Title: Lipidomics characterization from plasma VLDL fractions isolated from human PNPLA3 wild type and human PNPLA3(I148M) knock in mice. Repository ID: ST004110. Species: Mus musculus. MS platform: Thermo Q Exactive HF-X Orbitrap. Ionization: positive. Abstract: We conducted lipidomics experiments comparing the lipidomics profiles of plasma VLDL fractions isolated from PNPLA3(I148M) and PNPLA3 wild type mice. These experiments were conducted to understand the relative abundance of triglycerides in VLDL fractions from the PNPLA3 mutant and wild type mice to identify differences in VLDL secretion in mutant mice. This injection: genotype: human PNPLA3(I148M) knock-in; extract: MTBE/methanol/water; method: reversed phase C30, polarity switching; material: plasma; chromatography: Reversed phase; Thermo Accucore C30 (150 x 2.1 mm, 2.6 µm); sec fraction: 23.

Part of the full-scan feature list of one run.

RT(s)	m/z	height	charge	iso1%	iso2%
1280	341.1933	1.7e5	-	-	-
1281	320.2559	1.9e5	-	-	-
1281	308.2431	1.8e5	-	-	-
1281	341.1116	1.6e5	-	-	-
1282	315.1776	3.1e5	-	-	-
1282	214.2165	2.5e5	-	-	-
1282	265.2386	2.2e5	-	-	-
1282	272.9696	1.9e5	-	-	-
1282	323.1452	1.9e5	-	-	-
1282	483.2722	1.8e5	-	-	-
1282	430.3641	1.6e5	-	-	-
1282	356.2852	1.6e5	-	-	-
1282	337.1045	4.4e5	-	-	-
1282	726.6116	2.7e5	-	-	-
1282	922.7350	2.3e5	-	-	-
1282	406.2931	2.2e5	-	-	-
1282	263.1490	2.1e5	-	-	-
1282	265.1270	2.0e5	-	-	-
1282	294.9388	1.9e5	-	-	-
1282	409.1984	1.8e5	-	-	-
1283	227.1002	3.3e5	-	-	-
1283	685.4364	3.3e5	-	-	-
1283	289.1622	2.0e5	-	-	-
1283	249.1553	2.0e5	-	-	-
1283	452.3583	1.8e5	-	-	-
1284	887.7907	3.8e5	-	-	-
1284	209.1648	1.6e5	-	-	-
1284	341.1570	1.6e5	-	-	-
1284	343.2456	1.6e5	-	-	-
1284	457.2772	1.5e5	-	-	-
1285	867.7419	5.8e5	1	55	-
1285	705.6388	5.3e5	-	-	-
1285	399.3082	4.3e5	-	-	-
1285	266.1966	1.9e5	-	-	-
1285	408.3323	1.8e5	-	-	-
1285	327.1776	1.8e5	-	-	-
1285	378.3211	1.8e5	-	-	-
1285	224.1498	1.7e5	-	-	-
1285	235.1302	1.5e5	-	-	-
1286	955.7733	4.8e5	1	71	-
1286	443.1830	3.0e5	-	-	-
1286	933.8247	2.7e5	1	88	-
1286	882.7927	2.3e5	-	-	-
1286	252.1450	1.7e5	-	-	-
1287	328.2539	4.4e5	-	-	-
1287	841.7265	4.0e5	1	42	-
1287	1021.8573	2.9e5	1	92	-
1287	204.1595	2.1e5	-	-	-
1287	761.6722	2.0e5	-	-	-
1287	686.4399	1.8e5	-	-	-
1287	214.1801	1.8e5	-	-	-
1287	1071.9399	1.6e5	-	-	-
1287	240.1453	1.5e5	-	-	-
1288	1002.8485	2.6e5	1	93	-
1288	705.5904	2.4e5	-	-	-
1288	248.1869	1.9e5	-	-	-
1288	329.1935	1.8e5	-	-	-
1288	722.5893	4.7e5	-	-	-
1288	938.8180	4.1e5	-	-	-
1288	1007.8641	4.0e5	-	-	-
1288	341.2661	3.5e5	-	-	-
1288	979.8502	3.2e5	-	-	-
1288	799.6509	2.4e5	-	-	-
1288	237.1335	2.3e5	-	-	-
1288	311.2555	2.1e5	-	-	-
1288	645.6663	2.1e5	-	-	-
1288	814.7159	2.0e5	-	-	-
1288	231.1351	1.9e5	-	-	-
1288	232.1545	1.9e5	-	-	-
1288	542.4265	1.8e5	-	-	-
1288	647.6282	1.7e5	-	-	-
1288	425.2873	1.6e5	-	-	-
1288	255.2179	1.6e5	-	-	-
1288	275.1465	1.6e5	-	-	-
1288	286.2377	1.5e5	-	-	-
1288	518.2600	1.5e5	-	-	-
1288	251.1253	1.4e5	-	-	-
1288	549.5368	1.4e5	-	-	-
1288	254.1610	1.3e5	-	-	-
1288	354.2853	1.3e5	-	-	-
1288	216.1594	1.2e5	-	-	-
1289	929.7586	4.8e5	1	71	-
1289	215.0791	4.2e5	-	-	-
1289	213.1097	3.8e5	-	-	-
1289	989.8623	2.7e5	-	-	-
1289	415.3030	2.7e5	-	-	-
1289	815.7123	2.6e5	-	-	-
1289	443.3344	2.5e5	-	-	-
1289	995.8399	2.4e5	-	-	-
1289	381.1494	2.2e5	-	-	-
1289	770.6903	2.1e5	-	-	-
1289	249.1706	2.0e5	-	-	-
1289	787.6855	2.0e5	-	-	-
1289	743.6782	1.8e5	-	-	-
1289	745.7548	1.5e5	-	-	-
1289	272.1858	1.4e5	-	-	-
1289	477.4783	1.3e5	-	-	-
1290	272.1548	3.7e5	-	-	-
1290	299.1097	3.6e5	-	-	-
1290	365.1359	2.8e5	-	-	-
1290	751.6323	2.0e5	-	-	-
1290	231.1200	1.9e5	-	-	-
1290	563.5338	1.8e5	-	-	-
1290	364.3052	1.4e5	-	-	-
1291	432.2807	1.7e5	-	-	-
1291	279.1440	1.5e5	-	-	-
1291	256.2271	1.5e5	-	-	-
1292	283.2243	2.9e5	-	-	-
1292	680.5784	2.9e5	-	-	-
1292	409.3121	2.9e5	-	-	-
1292	266.1728	2.6e5	-	-	-
1292	369.2978	2.4e5	-	-	-
1292	221.1759	1.9e5	-	-	-
1292	337.2342	1.8e5	-	-	-
1292	744.6733	1.8e5	-	-	-
1292	791.6898	1.6e5	-	-	-
1292	440.3139	1.6e5	-	-	-
1293	739.5737	3.0e5	-	-	-
1293	390.2977	2.2e5	-	-	-
1293	940.8319	2.0e5	-	-	-
1293	345.1884	1.8e5	-	-	-
1293	258.1563	1.7e5	-	-	-
1293	212.1587	1.5e5	-	-	-
1294	740.7018	1.7e5	-	-	-
1294	213.1711	1.5e5	-	-	-
1295	344.1761	3.3e5	-	-	-
1295	766.7178	2.2e5	-	-	-
1295	257.1360	2.0e5	-	-	-
1296	858.7922	5.5e5	-	-	-
1296	924.7502	2.6e5	-	-	-
1296	226.1298	2.1e5	-	-	-
1296	409.3717	1.8e5	-	-	-
1296	475.3936	1.6e5	-	-	-
1296	225.6993	5.3e5	-	-	-
1296	945.8598	4.2e5	-	-	-
1296	225.7062	4.0e5	-	-	-
1296	225.9502	3.9e5	-	-	-
1296	233.0787	3.8e5	-	-	-
1296	540.4478	2.9e5	-	-	-
1296	243.1816	2.1e5	-	-	-
1297	860.7658	2.0e5	-	-	-
1298	918.8444	5.5e5	-	-	-
1298	224.8865	4.9e5	-	-	-
1298	617.6347	3.8e5	-	-	-
1298	995.8014	3.4e5	-	-	-
1298	225.9568	3.2e5	-	-	-
1298	905.7569	3.0e5	-	-	-
1298	224.1501	2.8e5	-	-	-
1298	771.6713	2.7e5	-	-	-
1298	325.1615	2.6e5	-	-	-
1298	364.3055	2.3e5	-	-	-
1298	452.3584	2.2e5	-	-	-
1298	339.1776	2.1e5	-	-	-
1298	430.3642	2.0e5	-	-	-
1298	320.2557	1.9e5	-	-	-
1299	393.3326	4.2e5	-	-	-
1299	877.2890	3.1e5	-	-	-
1299	207.1492	2.5e5	-	-	-
1299	255.1450	2.3e5	-	-	-
1299	675.6585	2.3e5	-	-	-
1299	267.1567	2.2e5	-	-	-
1299	343.2240	2.1e5	-	-	-
1300	224.8896	3.8e5	-	-	-
1300	717.7243	2.7e5	-	-	-
1300	212.9486	2.7e5	-	-	-
1300	243.1565	2.0e5	-	-	-
1300	270.1424	2.0e5	-	-	-
1301	212.6918	5.4e5	-	-	-
1301	212.6982	4.1e5	-	-	-
1301	202.1438	3.8e5	-	-	-
1301	746.6598	3.6e5	-	-	-
1301	785.6886	3.4e5	-	-	-
1301	212.9430	2.9e5	-	-	-
1301	265.2023	2.0e5	-	-	-
1301	549.4819	1.8e5	-	-	-
1302	893.8302	3.0e5	-	-	-
1302	390.2979	2.5e5	-	-	-
1302	957.8575	2.4e5	-	-	-
1302	225.2074	1.8e5	-	-	-
1303	551.5036	4.3e5	-	-	-
1303	765.7198	2.2e5	-	-	-
1303	279.1814	2.2e5	-	-	-
1303	261.2424	2.1e5	-	-	-
1303	406.2929	1.7e5	-	-	-
1303	697.5922	3.9e5	-	-	-
1303	323.1452	2.3e5	-	-	-
1303	288.1301	2.0e5	-	-	-
1303	647.6273	1.6e5	-	-	-
1304	719.5740	5.1e5	-	-	-
1304	923.7460	4.0e5	-	-	-
1304	970.8614	2.2e5	-	-	-
1304	240.1528	1.8e5	-	-	-
1304	327.1775	1.8e5	-	-	-
1304	297.1670	1.6e5	-	-	-
1305	420.3318	2.4e5	-	-	-
1305	518.2597	1.3e5	-	-	-
1306	774.6919	5.4e5	-	-	-
1306	934.8271	3.9e5	-	-	-
1306	935.8290	3.8e5	-	-	-
1306	748.5251	3.1e5	-	-	-
1306	726.6109	2.6e5	-	-	-
1306	469.3931	2.1e5	-	-	-
1306	313.1619	2.1e5	-	-	-
1306	453.3979	1.5e5	-	-	-
1306	325.1982	1.4e5	-	-	-
1307	266.1475	2.0e5	-	-	-
1307	409.1983	1.9e5	-	-	-
1308	207.0853	3.0e5	-	-	-
1308	227.1867	2.4e5	-	-	-
1308	231.1200	1.9e5	-	-	-
1308	221.1013	1.7e5	-	-	-
1308	372.2801	1.7e5	-	-	-
1308	990.8617	1.6e5	-	-	-
1309	517.2565	4.2e5	-	-	-
1309	1004.8650	2.6e5	-	-	-
1309	761.6710	2.0e5	-	-	-
1309	766.7179	2.0e5	-	-	-
1309	770.6903	1.8e5	-	-	-
1309	255.2179	1.6e5	-	-	-
1309	425.2872	1.6e5	-	-	-
1309	263.0814	1.5e5	-	-	-
1310	940.8322	3.5e5	1	82	-
1310	739.5742	2.6e5	-	-	-
1310	680.5787	2.6e5	-	-	-
1310	791.6892	1.9e5	-	-	-
1310	444.3235	1.8e5	-	-	-
1310	443.1830	3.6e5	-	-	-
1310	685.4362	3.5e5	1	46	-
1310	443.3343	2.8e5	-	-	-
1310	989.8633	2.2e5	-	-	-
1310	705.5912	1.9e5	-	-	-
1310	717.6146	1.7e5	-	-	-
1310	452.3582	1.7e5	-	-	-
1310	311.2557	1.6e5	-	-	-
1311	895.7735	3.6e5	-	-	-
1311	858.7918	2.8e5	-	-	-
1311	961.8563	2.7e5	-	-	-
1311	556.4425	2.5e5	-	-	-
1311	751.6325	1.9e5	-	-	-
1311	437.1934	1.9e5	-	-	-
1311	743.6781	1.6e5	-	-	-
1311	1042.0281	1.4e5	-	-	-
1312	415.3031	2.7e5	-	-	-
1312	496.3849	1.7e5	-	-	-
1313	275.1235	4.7e5	-	-	-
1313	413.2661	4.5e5	-	-	-
1313	728.6345	4.4e5	-	-	-
1313	383.3670	4.0e5	-	-	-
1313	915.8221	2.5e5	-	-	-
1313	335.9781	1.4e5	-	-	-
1314	869.7574	2.7e5	-	-	-
1314	942.8483	2.7e5	-	-	-
1314	483.2719	1.9e5	-	-	-
1314	466.3770	1.6e5	-	-	-
1314	739.7040	1.5e5	-	-	-
1315	935.8387	2.4e5	-	-	-
1315	910.8238	2.4e5	-	-	-
1315	993.0679	1.2e5	-	-	-
1316	329.1568	1.6e5	-	-	-
1317	980.8622	3.1e5	1	78	-
1317	477.4784	3.0e5	-	-	-
1317	808.7768	2.5e5	-	-	-
1317	202.1381	2.5e5	-	-	-
1317	235.1302	2.3e5	-	-	-
1317	419.3156	2.3e5	-	-	-
1317	361.0335	2.3e5	-	-	-
1317	384.3472	2.0e5	-	-	-
1317	432.2383	2.0e5	-	-	-
1317	311.1445	1.8e5	-	-	-
1317	228.1457	1.7e5	-	-	-
1317	364.3052	1.6e5	-	-	-
1317	327.1776	1.4e5	-	-	-
1318	259.2419	4.6e5	-	-	-
1318	287.2733	4.5e5	-	-	-
1318	247.2420	4.5e5	-	-	-
1318	215.1798	3.7e5	-	-	-
1318	273.2576	3.7e5	-	-	-
1318	512.3012	3.5e5	-	-	-
1318	203.1796	3.4e5	-	-	-
1318	219.2108	3.4e5	-	-	-
1318	711.5485	3.0e5	-	-	-
1318	645.6659	2.9e5	-	-	-
1318	723.5129	2.7e5	-	-	-
1318	246.1203	2.4e5	-	-	-
1318	549.5368	2.2e5	-	-	-
1318	522.5083	2.1e5	-	-	-
1318	226.1298	2.0e5	-	-	-
1318	561.5721	1.7e5	-	-	-
1318	211.0967	1.6e5	-	-	-
1318	714.6595	1.6e5	-	-	-
1318	872.7706	1.6e5	-	-	-
1318	420.3467	1.5e5	-	-	-
1318	304.2494	5.4e5	-	-	-
1318	233.2265	3.6e5	-	-	-
1318	217.1951	3.0e5	-	-	-
1318	386.3782	2.6e5	-	-	-
1318	332.1490	2.6e5	-	-	-
1318	224.8888	2.2e5	-	-	-
1318	381.3402	1.9e5	-	-	-
1318	212.1757	1.8e5	-	-	-
1318	329.2448	1.7e5	-	-	-
1318	339.1775	1.6e5	-	-	-
1318	701.5830	1.6e5	-	-	-
1318	217.1199	1.4e5	-	-	-
1319	664.4576	5.8e5	-	-	-
1319	369.3301	2.8e5	-	-	-
1319	679.6352	2.7e5	-	-	-
1319	268.1398	1.9e5	-	-	-
1319	242.1249	1.6e5	-	-	-
1319	222.1347	1.3e5	-	-	-
1320	446.3422	1.9e5	-	-	-
1320	839.7475	1.8e5	-	-	-
1320	251.1253	1.6e5	-	-	-
1321	1001.8854	4.4e5	-	-	-
1321	742.6513	2.7e5	-	-	-
1321	204.1239	1.9e5	-	-	-
1321	215.1755	1.6e5	-	-	-
1321	271.1764	1.6e5	-	-	-
1322	255.1450	2.1e5	-	-	-
1322	354.2853	1.8e5	-	-	-
1323	311.1828	1.9e5	-	-	-
1324	1027.9058	2.8e5	-	-	-
1324	993.0680	1.7e5	-	-	-
1324	311.2559	1.7e5	-	-	-
1324	225.2073	1.6e5	-	-	-
1325	1028.9082	3.2e5	-	-	-
1325	415.3031	2.6e5	-	-	-
1325	961.8196	2.5e5	-	-	-
1325	943.8521	2.2e5	-	-	-
1325	365.1924	2.2e5	-	-	-
1325	453.3980	2.0e5	-	-	-
1325	718.7268	1.8e5	-	-	-
1325	270.1425	1.8e5	-	-	-
1325	226.2033	1.8e5	-	-	-
1325	457.2773	1.7e5	-	-	-
1325	226.2102	1.6e5	-	-	-
1326	399.3084	4.0e5	-	-	-
1326	739.5725	3.0e5	-	-	-
1326	221.1013	1.6e5	-	-	-
1326	341.2663	3.5e5	-	-	-
1326	329.1936	2.0e5	-	-	-
1326	343.2242	2.0e5	-	-	-
1326	524.3672	1.7e5	-	-	-
1326	337.2342	1.7e5	-	-	-
1326	218.1081	1.6e5	-	-	-
1326	207.1493	1.5e5	-	-	-
1326	646.6689	1.3e5	-	-	-
1327	213.1097	3.9e5	-	-	-
1327	211.1805	3.0e5	-	-	-
1327	219.6996	1.9e5	-	-	-
1327	283.1870	1.8e5	-	-	-
1327	249.1558	1.7e5	-	-	-
1327	263.0816	1.6e5	-	-	-
1328	376.3186	5.0e5	-	-	-
1328	935.8040	4.4e5	-	-	-
1328	989.8658	2.9e5	1	63	-
1328	443.1832	2.9e5	-	-	-
1328	343.2455	2.3e5	-	-	-
1328	409.1982	2.1e5	-	-	-
1328	432.2806	1.8e5	-	-	-
1328	341.1569	1.7e5	-	-	-
1329	374.3029	4.3e5	-	-	-
1329	986.8898	2.9e5	-	-	-
1329	283.2244	2.7e5	-	-	-
1329	266.1728	2.7e5	-	-	-
1329	315.1777	2.6e5	-	-	-
1329	390.2979	2.0e5	-	-	-
1329	542.4269	1.9e5	-	-	-
1329	814.7148	1.9e5	-	-	-
1329	765.7198	1.9e5	-	-	-
1329	385.2926	1.7e5	-	-	-
1329	311.1447	1.4e5	-	-	-
1329	220.1057	1.4e5	-	-	-
1330	350.2665	3.8e5	-	-	-
1330	982.8772	3.2e5	-	-	-
1330	981.8629	3.2e5	-	-	-
1330	725.6881	2.4e5	-	-	-
1330	770.6905	2.1e5	-	-	-
1330	915.7780	2.1e5	-	-	-
1330	240.1529	1.9e5	-	-	-
1330	705.5913	1.9e5	-	-	-
1330	301.1262	1.8e5	-	-	-
1330	740.7028	1.4e5	-	-	-
1330	309.2033	1.4e5	-	-	-
1331	923.8400	4.7e5	1	73	-
1331	759.6731	3.3e5	-	-	-
1331	761.6711	2.3e5	-	-	-
1331	726.6112	2.3e5	-	-	-
1331	287.1466	1.9e5	-	-	-
1331	331.2092	1.7e5	-	-	-
1331	212.1394	1.6e5	-	-	-
1331	221.1758	1.6e5	-	-	-
1331	275.1465	1.5e5	-	-	-
1331	329.1569	1.5e5	-	-	-
1332	679.5756	5.6e5	1	50	-
1332	517.2565	4.6e5	-	-	-
1332	259.1401	2.7e5	-	-	-
1332	365.1360	2.3e5	-	-	-
1332	743.6782	2.1e5	-	-	-
1332	1126.1216	2.1e5	-	-	-
